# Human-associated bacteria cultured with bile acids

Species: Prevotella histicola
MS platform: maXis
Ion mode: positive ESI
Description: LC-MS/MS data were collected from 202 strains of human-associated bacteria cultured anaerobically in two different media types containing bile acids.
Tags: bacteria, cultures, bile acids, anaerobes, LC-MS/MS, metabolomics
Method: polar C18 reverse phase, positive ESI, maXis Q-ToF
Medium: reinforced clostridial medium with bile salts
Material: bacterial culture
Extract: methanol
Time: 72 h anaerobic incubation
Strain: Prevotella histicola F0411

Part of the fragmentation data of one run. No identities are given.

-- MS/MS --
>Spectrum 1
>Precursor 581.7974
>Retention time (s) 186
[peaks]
116.0724   0.362
171.1510   0.491
201.1220   0.208
223.1104   0.147
342.1907   0.312
346.1661   0.149
368.6994   0.154
410.2072   0.147
410.7067   0.151
433.1923   0.331
445.7354   0.180
458.7473   0.139
469.3322   0.184
482.7358   0.169
484.7217   0.139
509.2542   0.219
523.7515   0.188
532.2624   0.463
532.7617   1.000
535.7675   0.151
573.2817   0.143
581.7944   0.708

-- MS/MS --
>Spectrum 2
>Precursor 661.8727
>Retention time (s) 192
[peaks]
86.0962   0.176
101.0695   0.066
120.0838   0.066
158.0825   0.050
197.1313   0.068
245.1146   1.000
246.1191   0.159
298.1799   0.088
338.1381   0.049
342.1842   0.065
345.7152   0.059
395.2614   0.052
397.2418   0.127
398.2510   0.098
415.1950   0.048
455.2630   0.110
472.2922   0.089
478.3091   0.078
496.3120   0.247
497.3178   0.151
583.3250   0.176
584.3182   0.066

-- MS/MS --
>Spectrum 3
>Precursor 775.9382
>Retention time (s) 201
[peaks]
101.0696   0.103
185.0889   0.084
198.1264   0.075
227.1011   0.282
230.1114   0.113
247.1211   0.077
296.1928   0.071
344.1832   1.000
345.1852   0.193
395.2654   0.142
409.2043   0.100
409.7398   0.101
455.2687   0.089
472.2384   0.071
525.3015   0.169
583.3293   0.193
584.3221   0.086
606.3596   0.158
607.3716   0.075
624.3683   0.102
625.3789   0.077
682.3943   0.079

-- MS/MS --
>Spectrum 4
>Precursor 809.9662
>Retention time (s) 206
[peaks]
86.0960   0.084
122.0600   0.028
183.1486   0.031
197.1280   0.031
200.1417   0.063
228.1353   0.047
251.1095   0.031
263.1098   0.037
263.1410   0.264
264.1393   0.034
313.1721   0.031
327.1676   0.036
360.1918   1.000
361.1952   0.151
362.1995   0.046
459.2648   0.076
564.4031   0.031
565.3374   0.033
638.3500   0.038
639.3606   0.029
644.0381   0.028
764.4237   0.030

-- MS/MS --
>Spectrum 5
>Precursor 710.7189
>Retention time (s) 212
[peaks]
86.0959   0.327
126.0608   0.074
141.1039   0.191
183.1152   0.229
183.1521   0.177
200.1388   1.000
201.1379   0.206
228.1368   0.130
312.1942   0.082
325.1866   0.084
458.1570   0.075
526.2500   0.079
537.3086   0.076
562.0940   0.075
608.8136   0.074
633.0034   0.323
633.3281   0.154
633.6683   0.231
633.9910   0.111
635.6832   0.081
644.0084   0.095
702.8262   0.085

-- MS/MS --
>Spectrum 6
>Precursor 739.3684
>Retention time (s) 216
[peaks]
104.0575   0.099
381.2130   0.119
385.6699   0.084
409.2140   0.123
508.2615   0.148
532.2630   0.086
536.7783   0.092
550.8122   0.118
572.2894   0.083
609.2764   0.083
614.8347   0.100
622.0335   0.107
644.0112   0.105
652.8805   0.084
662.8387   0.096
671.8438   0.146
717.8586   0.127
736.3605   1.000
736.8606   0.984
737.3657   0.621
737.8608   0.108
739.3672   0.408

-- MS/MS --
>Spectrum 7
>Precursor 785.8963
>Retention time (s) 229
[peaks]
86.0970   0.058
158.9566   0.075
211.1066   0.053
248.9201   0.061
292.1275   0.049
310.1378   0.073
344.1836   0.081
463.9025   0.052
476.5674   0.084
508.2934   0.058
528.3462   0.054
532.7759   0.051
539.8527   0.064
614.8117   0.109
644.0167   0.050
679.8494   0.074
693.5219   0.048
727.3546   0.069
736.3900   0.083
736.8672   0.080
737.3599   0.055
785.8947   1.000

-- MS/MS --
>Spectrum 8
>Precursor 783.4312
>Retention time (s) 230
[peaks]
86.0948   0.596
157.0823   0.638
161.0273   0.511
169.1324   0.681
195.1142   0.532
228.1368   0.564
229.1142   0.702
260.1556   0.660
277.1370   0.596
344.1766   1.000
345.1870   0.521
361.1873   0.564
375.0000   0.553
390.1931   0.947
425.2626   0.585
442.2381   0.585
551.3177   0.489
614.8019   0.702
650.8306   0.500
727.3523   0.521
728.3612   0.883
736.3582   0.883

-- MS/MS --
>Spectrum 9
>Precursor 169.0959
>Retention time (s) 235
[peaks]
80.0473   0.114
84.9595   1.000
85.0293   0.052
88.9075   0.050
88.9509   0.076
90.9067   0.058
97.9983   0.114
102.9703   0.150
104.0577   0.076
115.0597   0.094
123.0803   0.110
127.0770   0.066
139.1287   0.086
162.0416   0.098
169.0955   0.200

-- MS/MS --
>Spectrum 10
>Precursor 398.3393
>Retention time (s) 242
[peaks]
98.9750   0.118
115.9690   0.108
125.9928   0.118
131.9712   0.121
133.9726   0.121
136.8966   0.129
150.9771   0.153
158.0992   0.118
193.0845   0.105
222.9824   0.118
230.9081   0.121
234.8469   0.099
241.9082   0.113
247.0592   0.132
269.9299   0.105
315.8838   0.105
316.9102   0.105
334.3190   0.116
335.3257   0.124
338.8643   0.145
351.7907   0.132
398.3402   1.000

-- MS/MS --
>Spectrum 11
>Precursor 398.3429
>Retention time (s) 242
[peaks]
82.9399   0.086
84.0832   0.109
84.9602   0.091
115.9630   0.080
120.9929   0.099
151.9789   0.064
155.0024   0.072
174.0932   0.068
195.1076   0.072
233.9798   0.076
236.9324   0.072
245.9377   0.145
252.9824   0.086
253.0616   0.078
296.2100   0.064
311.8455   0.080
346.8750   0.070
350.8191   0.070
351.0005   0.101
379.1596   0.080
381.8737   0.070
398.3484   1.000

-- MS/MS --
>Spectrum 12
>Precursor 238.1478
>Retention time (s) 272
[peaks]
75.0017   0.084
84.9617   0.100
95.0862   0.102
108.0788   0.165
109.0662   0.244
111.0433   0.093
118.9254   0.146
119.0872   0.179
130.9320   0.091
137.0990   0.072
140.9189   0.107
148.0800   0.095
178.1243   1.000
179.1260   0.209
196.0119   0.137
198.9754   0.091
206.8888   0.063
210.8965   0.088
211.0653   0.060
220.8691   0.086
220.9349   0.088
231.9748   0.093

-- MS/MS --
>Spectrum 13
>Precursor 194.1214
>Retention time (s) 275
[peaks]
83.9308   0.073
84.0577   0.075
84.9612   0.179
107.0497   0.671
112.9947   0.081
116.9987   0.117
118.9306   0.038
135.0455   1.000
136.9203   0.075
141.9970   0.083
152.0628   0.062
154.0748   0.075
168.9254   0.081
169.1311   0.060
178.9221   0.081
182.9518   0.067

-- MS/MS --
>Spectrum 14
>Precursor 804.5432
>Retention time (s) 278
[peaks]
167.0034   0.095
227.1046   0.117
243.1962   0.083
246.9003   0.083
247.1373   0.090
251.1370   0.074
268.9039   0.131
274.9262   0.106
308.0056   0.072
326.8734   0.081
353.1434   0.131
452.8286   0.077
456.9439   0.083
520.7152   0.072
587.0013   0.111
611.0193   0.095
616.7462   0.077
650.7084   0.077
677.8220   0.083
752.6736   0.081
775.7261   0.072
804.5427   1.000

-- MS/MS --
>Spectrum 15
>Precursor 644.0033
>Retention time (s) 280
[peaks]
128.9557   0.135
140.0667   0.102
167.0060   0.099
191.0525   0.099
226.9725   0.089
299.1277   0.133
310.0852   0.102
342.8424   0.086
372.8408   0.091
374.8204   0.091
382.9367   0.122
389.1848   0.115
403.8215   0.086
432.8644   0.107
445.0459   0.122
446.2101   0.130
475.0542   0.164
490.7839   0.091
518.0085   0.154
569.3605   0.107
606.7571   0.091
644.0108   1.000

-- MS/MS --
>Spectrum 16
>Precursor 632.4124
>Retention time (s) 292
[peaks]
245.1552   0.051
319.2464   0.021
337.2532   0.029
355.2637   1.000
356.2675   0.240
357.2722   0.040
373.2742   0.223
374.2774   0.057
410.2627   0.024
410.7587   0.021
428.2689   0.026
428.7657   0.016
429.2282   0.030
431.2766   0.128
432.2779   0.041
437.2760   0.015
447.2421   0.190
448.2464   0.045
465.2524   0.316
466.2554   0.079
483.2644   0.088
484.2678   0.018

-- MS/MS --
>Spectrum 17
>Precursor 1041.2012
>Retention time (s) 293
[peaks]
355.2637   0.372
356.2706   0.078
373.2740   0.736
374.2796   0.186
623.4100   0.162
623.9073   0.199
624.4090   0.080
632.4126   1.000
632.9133   0.712
633.4151   0.425
633.9190   0.100
799.5724   0.086
800.5798   0.040
817.5795   0.282
818.5857   0.161
819.5937   0.042
836.5519   0.078
837.0635   0.064
837.5498   0.080
855.5330   0.742
856.5319   0.323
857.5354   0.096

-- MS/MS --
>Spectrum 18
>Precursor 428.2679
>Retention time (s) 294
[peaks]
145.1004   0.034
147.1165   0.033
159.1154   0.021
161.1327   0.018
171.1162   0.019
199.1487   0.021
213.1634   0.036
241.1951   0.020
245.1553   0.034
247.1697   0.028
255.2055   0.017
261.1819   0.023
273.1852   0.016
319.2429   0.028
337.2520   0.043
355.2630   1.000
356.2671   0.286
357.2696   0.029
373.2741   0.066
374.2727   0.019
411.2220   0.040
412.2234   0.029

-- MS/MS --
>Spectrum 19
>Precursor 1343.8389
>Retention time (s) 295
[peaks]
431.2760   0.411
432.2799   0.092
449.2848   0.015
839.5647   1.000
840.5687   0.544
841.5689   0.142
842.5784   0.033
855.5257   0.017

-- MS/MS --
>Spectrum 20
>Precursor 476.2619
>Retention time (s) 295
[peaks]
145.1010   0.086
184.1203   0.060
195.1442   0.082
245.1646   0.064
309.2521   0.061
319.2416   0.080
355.2619   1.000
356.2664   0.402
357.2740   0.105
358.1076   0.069
388.1627   0.053
421.2357   0.079
431.2784   0.063
432.2828   0.304
433.2848   0.065
445.1849   0.065
447.2421   0.602
448.2477   0.088
452.2375   0.051
453.2639   0.054
465.2507   0.563
466.2544   0.111

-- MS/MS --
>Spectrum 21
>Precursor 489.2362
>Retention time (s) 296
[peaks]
80.9481   0.508
82.9435   0.182
107.0879   0.171
161.1332   0.141
176.1549   0.110
209.1363   0.095
227.1803   0.115
355.2658   0.151
393.1976   0.115
408.2221   0.129
411.2191   0.147
420.2221   0.102
429.2374   0.423
431.2741   0.585
432.2693   0.225
433.2433   0.231
447.2427   1.000
449.2810   0.145
453.2560   0.244
454.2676   0.101
465.2533   0.717
483.2638   0.231

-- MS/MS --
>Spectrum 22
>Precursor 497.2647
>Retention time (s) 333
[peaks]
83.0599   0.293
90.9772   0.107
98.9751   0.267
109.0453   0.076
123.0145   0.089
124.9920   0.138
143.0009   0.134
158.9693   0.112
194.9350   0.110
211.0774   0.079
259.0625   0.095
260.0664   0.089
260.8993   0.110
298.9231   0.109
318.0209   0.116
341.0095   0.074
360.9361   0.076
363.9441   0.083
437.1936   1.000
438.1992   0.240
439.1929   0.155
457.9511   0.078

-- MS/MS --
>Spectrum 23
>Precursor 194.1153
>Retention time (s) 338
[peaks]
93.0386   0.074
93.0713   0.054
96.9337   0.076
107.0502   0.245
132.9972   0.064
135.0434   1.000
136.0462   0.112
148.0766   0.070
176.8952   0.050
180.9300   0.050

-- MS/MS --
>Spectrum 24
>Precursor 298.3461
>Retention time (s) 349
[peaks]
84.9593   0.232
102.1266   0.103
153.9538   0.083
158.9259   0.067
164.9210   0.101
176.9436   0.097
178.8844   0.191
184.1969   0.057
186.2250   0.869
187.2245   0.170
192.9269   0.069
194.0825   0.097
208.8261   0.092
214.9129   0.085
228.0402   0.060
240.8874   0.094
250.9376   0.101
252.1755   0.094
272.9055   0.087
288.8819   0.078
289.1155   0.113
298.3444   1.000

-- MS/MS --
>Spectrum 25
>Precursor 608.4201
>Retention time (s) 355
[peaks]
195.1369   0.023
215.1792   0.025
221.1553   0.033
229.1950   0.024
243.2111   0.023
247.1739   0.027
275.2010   0.038
339.2719   0.031
357.2789   1.000
358.2815   0.259
359.2862   0.055
394.7651   0.025
403.2698   0.040
412.7755   0.049
413.2365   0.023
431.2459   0.142
432.2483   0.038
449.2589   0.215
450.2620   0.069
467.2677   0.113
468.2737   0.043
608.4257   0.035

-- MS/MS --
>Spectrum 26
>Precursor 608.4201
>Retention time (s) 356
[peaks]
175.1456   0.022
195.1374   0.029
215.1780   0.036
221.1537   0.027
243.2102   0.032
247.1693   0.018
261.1896   0.026
275.2025   0.033
339.2685   0.043
357.2792   1.000
358.2822   0.226
359.2842   0.034
394.2619   0.032
403.2684   0.031
412.2752   0.029
413.2392   0.019
431.2461   0.191
432.2495   0.068
449.2592   0.264
450.2623   0.079
467.2688   0.150
468.2697   0.028

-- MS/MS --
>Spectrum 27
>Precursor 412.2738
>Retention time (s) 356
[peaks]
109.1013   0.041
119.0854   0.042
121.1006   0.070
133.1018   0.042
135.1150   0.061
147.1173   0.042
149.1361   0.065
153.0944   0.042
161.1336   0.080
163.1461   0.061
175.1481   0.055
181.1225   0.047
195.1393   0.048
211.1481   0.041
215.1817   0.066
229.1975   0.071
247.1704   0.100
261.1876   0.053
275.1991   0.047
357.2792   1.000
358.2802   0.288
395.2260   0.072

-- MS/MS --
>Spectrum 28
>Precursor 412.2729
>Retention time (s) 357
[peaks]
109.1046   0.056
119.0848   0.041
121.1002   0.040
133.0626   0.043
147.1143   0.058
149.1344   0.077
161.1330   0.053
177.1595   0.042
181.1225   0.079
189.1614   0.055
195.1387   0.068
196.1430   0.044
215.1768   0.065
221.1501   0.048
261.1816   0.042
275.1983   0.186
339.2698   0.097
357.2791   1.000
358.2803   0.152
359.2869   0.053
395.2222   0.125
396.2393   0.039

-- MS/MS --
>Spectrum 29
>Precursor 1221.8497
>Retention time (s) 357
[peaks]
357.2770   0.021
431.2502   0.020
437.2643   0.752
438.2693   0.166
439.2683   0.023
455.2718   0.050
456.2734   0.017
635.8933   0.013
757.5191   0.017
791.5335   0.013
811.5621   0.014
823.5377   0.090
824.5411   0.238
825.5460   0.179
826.5483   0.073
827.5380   0.036
828.5357   0.021
828.5742   0.018
829.5557   1.000
830.5579   0.625
831.5666   0.123
832.5713   0.045

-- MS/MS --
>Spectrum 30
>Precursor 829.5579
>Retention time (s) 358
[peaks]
184.0740   0.017
357.2744   0.029
415.2814   0.117
416.2740   0.025
420.5061   0.018
437.1943   0.301
437.2637   1.000
437.7090   0.017
438.1966   0.108
438.2647   0.380
439.1976   0.025
439.2725   0.061
441.2350   0.022
449.2542   0.019
451.2609   0.019
455.2762   0.030
757.5227   0.029
759.5162   0.024
825.5285   0.023
826.5449   0.017
827.5406   0.036
829.5618   0.103

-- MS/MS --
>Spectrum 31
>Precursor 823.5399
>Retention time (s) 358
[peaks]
205.9912   0.062
343.1340   0.070
415.2783   0.132
416.2888   0.055
431.2086   0.103
431.2423   0.244
432.2537   0.153
434.2978   0.059
435.1736   0.063
437.1946   0.079
437.2682   0.259
438.2604   0.100
438.9801   0.057
449.2509   0.517
450.1911   0.055
450.2584   0.182
467.2667   0.320
468.2666   0.122
587.2842   0.069
591.3770   0.058
733.0799   0.061
823.5386   1.000

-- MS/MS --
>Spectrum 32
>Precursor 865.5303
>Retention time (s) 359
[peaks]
80.9468   0.041
183.0131   0.062
243.9442   0.044
390.4454   0.055
415.2788   0.078
432.1677   0.054
437.2684   0.103
437.4038   0.049
438.2687   0.061
472.2320   0.042
473.2389   1.000
474.2561   0.135
475.2390   0.292
476.2456   0.148
493.2243   0.042
535.2368   0.046
601.2667   0.054
663.1715   0.042
679.3951   0.042
753.1787   0.047
794.3696   0.054
804.0718   0.061

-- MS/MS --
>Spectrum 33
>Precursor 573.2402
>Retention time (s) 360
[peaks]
147.1184   0.073
175.1185   0.084
194.8401   0.095
357.2876   0.134
369.1927   0.073
395.2419   0.088
412.3044   0.070
413.1930   0.068
413.2445   0.143
416.2629   0.090
418.3619   0.077
419.2556   0.081
431.2487   0.286
437.2622   1.000
438.2598   0.264
450.2577   0.084
505.2433   0.156
506.7760   0.104
510.8709   0.079
521.1381   0.075
532.2097   0.104
534.9588   0.068

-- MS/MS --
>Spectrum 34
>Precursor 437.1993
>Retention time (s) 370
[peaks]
107.0847   0.056
121.0596   0.077
128.9535   0.068
161.0079   0.102
177.0123   0.061
194.9371   0.075
198.1203   0.119
222.9695   0.082
232.8863   0.131
238.8710   0.063
299.0820   0.092
303.1902   0.065
353.1404   0.063
366.2319   0.077
370.8492   0.104
374.7391   0.053
376.2140   0.092
437.1943   1.000

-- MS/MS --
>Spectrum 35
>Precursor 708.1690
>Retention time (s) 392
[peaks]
83.0614   0.158
90.9779   0.111
140.0719   0.109
153.0647   0.135
158.9647   0.147
177.0109   0.141
200.9509   0.208
254.8905   0.123
275.0628   0.097
290.8595   0.094
300.9487   0.106
336.9250   0.167
356.8334   0.188
371.8222   0.106
371.9135   0.117
373.2290   0.123
375.2516   0.094
378.9274   0.106
392.8612   0.109
395.2599   0.126
630.5113   0.135
708.1738   1.000

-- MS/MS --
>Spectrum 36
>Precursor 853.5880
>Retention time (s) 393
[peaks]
128.9533   0.129
140.0672   0.148
164.9271   0.124
166.9133   0.095
174.9482   0.140
200.9481   0.227
216.9220   0.095
247.0813   0.132
268.9415   0.111
310.9364   0.333
378.9164   0.549
400.8431   0.132
402.0451   0.121
422.2412   0.090
428.8193   0.095
437.2046   0.195
510.8702   0.092
514.9074   0.158
533.8639   0.119
607.0059   0.121
677.7390   0.098
853.5818   1.000

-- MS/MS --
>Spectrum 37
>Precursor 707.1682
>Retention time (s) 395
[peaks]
200.9503   0.089
230.9555   0.035
281.0572   0.034
294.9287   0.037
295.8696   0.035
298.9342   0.032
300.9043   0.051
332.9190   0.031
336.9338   0.078
338.8544   0.035
368.9578   0.039
386.7744   0.044
396.1987   0.055
437.2064   0.056
461.0070   0.038
477.3073   0.048
512.5116   0.042
599.0901   0.039
690.0598   0.036
692.9014   0.035
705.3085   0.031
707.1689   1.000

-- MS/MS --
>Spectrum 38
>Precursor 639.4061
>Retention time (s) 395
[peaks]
87.0433   0.084
90.0632   0.084
90.9748   0.077
159.9699   0.075
190.9389   0.062
200.9514   0.088
230.9352   0.069
242.8500   0.073
260.9693   0.071
283.2509   0.084
287.1404   0.082
295.8770   0.064
301.1398   0.115
347.7882   0.064
352.8966   0.066
548.5610   0.077
549.2602   0.121
592.2297   0.068
605.3831   0.077
636.3414   0.069
637.4423   0.062
639.4032   1.000

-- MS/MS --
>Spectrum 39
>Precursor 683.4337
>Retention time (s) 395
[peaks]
84.0832   0.100
162.9047   0.102
252.1433   0.118
257.1384   0.126
284.8440   0.094
291.0069   0.097
300.0628   0.108
345.2412   0.118
347.7884   0.100
355.0705   0.150
356.0656   0.102
371.0949   0.129
377.2459   0.173
413.1526   0.126
415.7750   0.131
421.7992   0.108
437.2326   0.100
557.2871   0.100
566.2974   0.131
617.3914   0.105
640.8383   0.110
683.4385   1.000

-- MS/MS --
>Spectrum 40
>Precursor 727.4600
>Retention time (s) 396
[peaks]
90.9784   0.065
128.9564   0.062
133.0894   0.078
226.9542   0.240
252.8690   0.057
254.9195   0.057
259.1766   0.063
313.1722   0.093
320.8676   0.060
346.7826   0.068
358.8374   0.070
360.3255   0.098
377.2453   0.055
388.8502   0.073
402.2362   0.062
478.1919   0.052
489.0975   0.052
555.2042   0.080
573.6628   0.068
589.2307   0.087
624.8915   0.060
727.4587   1.000

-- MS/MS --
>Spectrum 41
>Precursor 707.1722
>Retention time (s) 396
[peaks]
91.9812   0.054
158.9633   0.125
184.8881   0.084
200.9526   0.094
226.9584   0.046
227.9633   0.046
252.8863   0.075
265.1072   0.046
295.8529   0.051
295.8783   0.067
304.9952   0.052
310.9231   0.044
320.8646   0.070
337.2351   0.052
357.1411   0.054
404.3455   0.045
410.8157   0.046
429.0833   0.044
437.2560   0.052
591.3785   0.051
646.3063   0.068
707.1688   1.000

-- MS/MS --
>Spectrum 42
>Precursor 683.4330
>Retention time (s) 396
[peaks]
149.0428   0.076
158.9602   0.073
184.8918   0.044
187.1469   0.051
223.0577   0.048
280.8913   0.073
285.0059   0.098
294.9383   0.041
315.0650   0.054
317.2138   0.060
324.8604   0.043
352.9132   0.041
356.0640   0.084
360.0374   0.047
362.8521   0.055
373.0800   0.043
374.9081   0.065
395.0453   0.054
525.2235   0.056
542.2509   0.048
644.0057   0.047
683.4377   1.000

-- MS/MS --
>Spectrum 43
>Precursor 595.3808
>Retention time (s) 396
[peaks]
181.2298   0.043
184.8864   0.087
185.8895   0.073
226.9461   0.041
252.8702   0.152
252.9657   0.041
253.8788   0.087
287.3025   0.059
297.1852   0.057
320.8376   0.042
320.8646   0.089
323.9690   0.041
325.9578   0.039
327.0405   0.043
348.9285   0.050
352.8414   0.039
392.2442   0.060
475.4220   0.066
509.2889   0.045
592.4141   0.042
592.5295   0.043
595.3820   1.000

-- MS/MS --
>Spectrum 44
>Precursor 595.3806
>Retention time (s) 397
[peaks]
144.1330   0.043
184.8867   0.059
185.8893   0.040
200.9568   0.040
226.9497   0.031
252.8751   0.108
253.8812   0.063
263.9073   0.035
283.2586   0.040
287.1533   0.033
311.2978   0.033
312.2997   0.043
317.2062   0.043
320.8614   0.079
320.9546   0.037
331.1629   0.040
340.3577   0.053
344.7961   0.082
461.2825   0.036
506.0450   0.062
593.5300   0.036
595.3838   1.000

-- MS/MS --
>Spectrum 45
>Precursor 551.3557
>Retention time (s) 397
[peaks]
170.0264   0.055
171.0524   0.071
184.9817   0.064
188.0686   0.053
227.1282   0.073
230.1186   0.095
252.9299   0.068
269.1299   0.060
298.3487   0.060
326.9185   0.049
332.1824   0.102
382.0374   0.051
407.2271   0.069
444.2048   0.055
447.2298   0.064
466.2391   0.042
505.2703   0.108
548.3886   0.066
551.3531   1.000

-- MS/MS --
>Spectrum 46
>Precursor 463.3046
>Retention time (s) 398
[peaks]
90.9773   0.240
128.9519   0.127
184.8873   0.132
194.9322   0.088
202.8986   0.083
214.0353   0.070
215.0927   0.079
216.9205   0.083
239.1744   0.086
337.1678   0.145
406.1961   0.044
427.1774   0.066
460.2170   0.075
463.3036   1.000

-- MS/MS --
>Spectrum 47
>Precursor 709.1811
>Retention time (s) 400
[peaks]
81.0695   0.062
121.1048   0.081
158.9664   0.055
200.9516   0.317
216.9385   0.069
226.9495   0.069
252.8833   0.090
263.7496   0.083
336.9245   0.057
338.9329   0.062
354.8346   0.065
439.8173   0.081
446.8899   0.055
497.1538   0.088
556.8772   0.059
565.5140   0.072
575.1752   0.071
579.1402   0.059
707.1762   1.000
707.3968   0.057
707.4898   0.172
709.1728   0.410

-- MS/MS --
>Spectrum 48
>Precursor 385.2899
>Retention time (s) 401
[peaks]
78.9849   0.087
101.0409   0.102
167.0587   0.057
182.8934   0.044
184.8909   0.169
207.0354   0.051
216.1410   0.131
298.3518   0.078
315.1904   0.053
360.2867   0.070
383.2764   0.165
385.2913   1.000

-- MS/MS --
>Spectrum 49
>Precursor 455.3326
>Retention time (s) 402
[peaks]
90.9758   0.153
161.1301   0.098
184.8888   0.316
204.9285   0.073
212.2000   0.078
216.1966   0.093
227.2128   0.083
233.0422   0.063
249.0077   0.075
252.8766   0.113
283.1807   0.083
313.1414   0.115
315.1926   0.068
362.8218   0.068
365.2008   0.055
381.2204   0.093
412.0529   0.093
434.2936   0.093
453.2532   0.143
455.3357   1.000

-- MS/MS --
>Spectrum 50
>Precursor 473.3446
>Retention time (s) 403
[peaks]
146.9143   0.072
184.8890   0.161
200.9529   0.532
204.9136   0.080
238.9526   0.085
259.1201   0.074
284.8121   0.070
301.2190   0.082
365.1422   0.076
369.1778   0.070
377.2361   0.091
383.2411   0.097
429.2558   0.047
473.3491   1.000

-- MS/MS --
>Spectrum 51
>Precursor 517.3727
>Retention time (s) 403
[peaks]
128.9525   0.059
135.0012   0.062
136.0709   0.051
158.9630   0.054
184.8902   0.110
187.0738   0.066
252.8971   0.065
259.1348   0.032
264.9319   0.084
290.2522   0.029
314.0704   0.041
315.1846   0.060
340.1504   0.065
368.3469   0.059
369.2481   0.047
385.1746   0.044
399.3181   0.053
414.1593   0.049
457.3417   0.046
475.3163   0.043
517.3682   1.000

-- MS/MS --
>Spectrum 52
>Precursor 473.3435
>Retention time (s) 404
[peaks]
82.9452   0.036
90.9752   0.070
95.0865   0.017
123.0425   0.026
132.9859   0.021
133.9912   0.018
158.9621   0.022
162.9105   0.020
184.8879   0.077
200.9530   0.233
203.0699   0.026
205.0384   0.017
213.0531   0.025
228.0663   0.018
233.0941   0.018
289.0876   0.064
290.0892   0.020
302.8680   0.021
347.1860   0.020
415.3067   0.035
471.2746   0.022
473.3438   1.000

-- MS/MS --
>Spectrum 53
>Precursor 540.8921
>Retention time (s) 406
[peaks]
90.9758   0.086
121.0616   0.086
130.9590   0.088
133.0860   0.068
135.0024   0.077
175.0201   0.065
184.8898   0.178
200.9519   1.000
207.1079   0.108
239.9809   0.099
256.2655   0.230
268.8660   0.086
268.9425   0.081
292.8723   0.115
296.2956   0.093
311.2943   0.081
336.9265   0.070
338.0281   0.099
362.8426   0.083
371.1466   0.079
378.2592   0.072
409.1017   0.104

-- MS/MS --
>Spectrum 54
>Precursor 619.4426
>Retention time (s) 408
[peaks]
245.9381   0.059
247.9316   0.057
268.9845   0.069
329.9549   0.058
331.9512   0.100
333.9515   0.073
334.9349   0.056
351.9618   0.117
352.9524   0.065
353.9528   0.067
393.9714   0.377
413.9772   0.149
415.9723   0.078
455.9828   0.219
457.9836   0.065
475.9922   0.223
477.9883   0.448
478.9952   0.059
540.0065   1.000
541.0054   0.090
558.0153   0.220
619.4354   0.287

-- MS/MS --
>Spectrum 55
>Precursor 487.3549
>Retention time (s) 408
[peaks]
115.0702   0.073
158.9657   0.097
200.2037   0.077
217.0836   0.075
229.2503   0.130
243.8453   0.090
244.8454   0.121
256.2704   0.081
262.1001   0.068
262.8629   0.055
283.2599   0.053
284.2967   0.103
285.8118   0.125
348.7838   0.062
422.2301   0.059
443.1200   0.094
484.4653   0.176
485.1133   0.138
485.4701   0.075
485.7539   0.066
487.3619   1.000

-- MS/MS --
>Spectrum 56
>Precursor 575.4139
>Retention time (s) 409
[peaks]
132.9883   0.086
163.1087   0.055
183.1282   0.049
200.9494   0.096
226.9602   0.057
244.8596   0.051
262.8674   0.068
308.0678   0.064
333.2383   0.064
348.7809   0.064
364.7954   0.084
403.3174   0.049
414.7730   0.088
433.3713   0.055
437.1399   0.080
437.1927   0.066
471.2751   0.100
484.3392   0.049
531.3031   0.053
534.3027   0.082
572.3924   0.080
575.4103   1.000

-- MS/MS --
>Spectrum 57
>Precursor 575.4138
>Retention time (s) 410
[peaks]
82.9448   0.086
157.0063   0.074
184.8921   0.062
226.9453   0.055
233.1503   0.084
237.1075   0.057
238.9293   0.076
242.8417   0.057
243.1300   0.086
281.2454   0.072
328.0146   0.096
346.7263   0.072
346.7845   0.119
374.1556   0.086
437.2650   0.152
505.2415   0.088
507.0783   0.076
545.3052   0.055
555.3472   0.058
573.0093   0.096
573.4316   0.055
575.4131   1.000

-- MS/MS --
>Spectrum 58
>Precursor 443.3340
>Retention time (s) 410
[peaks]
107.0850   0.050
153.0649   0.046
160.9833   0.081
184.8866   0.102
184.9083   0.057
207.0339   0.092
215.1020   0.046
219.8717   0.046
225.0386   0.038
263.8610   0.062
273.0648   0.055
274.9145   0.057
301.1792   0.038
373.1600   0.038
383.1364   0.053
383.3139   0.039
389.3236   0.069
440.4429   0.050
443.3372   1.000

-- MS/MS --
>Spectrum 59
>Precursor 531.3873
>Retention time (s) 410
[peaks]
90.9772   0.186
92.9828   0.050
158.9756   0.056
179.0681   0.058
184.8882   0.068
201.9551   0.037
203.1772   0.046
216.9259   0.044
222.1415   0.074
226.9512   0.090
256.2603   0.040
266.0204   0.041
268.9702   0.066
282.8181   0.065
283.2600   0.189
284.2697   0.077
302.8578   0.041
343.1390   0.061
461.3607   0.043
529.3766   0.046
529.6630   0.084
531.3870   1.000

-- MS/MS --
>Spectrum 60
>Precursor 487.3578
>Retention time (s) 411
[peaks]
80.9476   0.050
90.9759   0.272
95.0880   0.042
126.0536   0.056
128.9535   0.069
147.0034   0.039
158.9589   0.056
184.8874   0.035
185.8905   0.045
192.0796   0.045
226.9527   0.036
242.8556   0.037
283.2529   0.036
285.8167   0.060
311.0451   0.044
345.2133   0.059
349.1273   0.041
351.0000   0.059
455.1852   0.064
484.4666   0.044
485.1076   0.260
487.3617   1.000

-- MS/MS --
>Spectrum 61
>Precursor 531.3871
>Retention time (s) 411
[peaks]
90.9768   0.105
122.0832   0.094
137.0569   0.062
158.9627   0.199
163.0933   0.089
200.9574   0.070
207.0599   0.084
226.9507   0.107
235.1012   0.062
245.0949   0.064
272.2639   0.099
283.2628   0.082
302.8652   0.067
319.2193   0.075
321.2303   0.069
399.2758   0.077
443.3146   0.067
444.2139   0.060
469.0311   0.087
471.0472   0.070
513.2337   0.084
531.3914   1.000

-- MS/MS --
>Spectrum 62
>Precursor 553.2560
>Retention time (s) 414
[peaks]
133.0624   0.040
158.9671   0.089
199.1480   0.056
216.9205   0.060
223.0563   0.037
238.9303   0.048
265.1819   0.043
280.9965   0.037
301.8507   0.043
311.2836   0.037
315.1202   0.054
353.2596   0.037
354.2655   0.044
368.2516   0.043
392.1718   0.037
393.1954   0.060
419.1925   0.144
422.2055   0.039
520.5863   0.043
550.6320   0.194
551.6299   0.184
553.2607   1.000

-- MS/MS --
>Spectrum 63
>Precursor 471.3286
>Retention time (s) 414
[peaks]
104.9947   0.087
135.0060   0.096
182.8985   0.084
200.9535   0.669
232.9642   0.096
315.1517   0.127
346.1299   0.080
383.2869   0.084
392.3495   0.071
410.1909   0.060
453.2502   0.073
454.3104   0.062
454.3963   0.067
471.3275   1.000
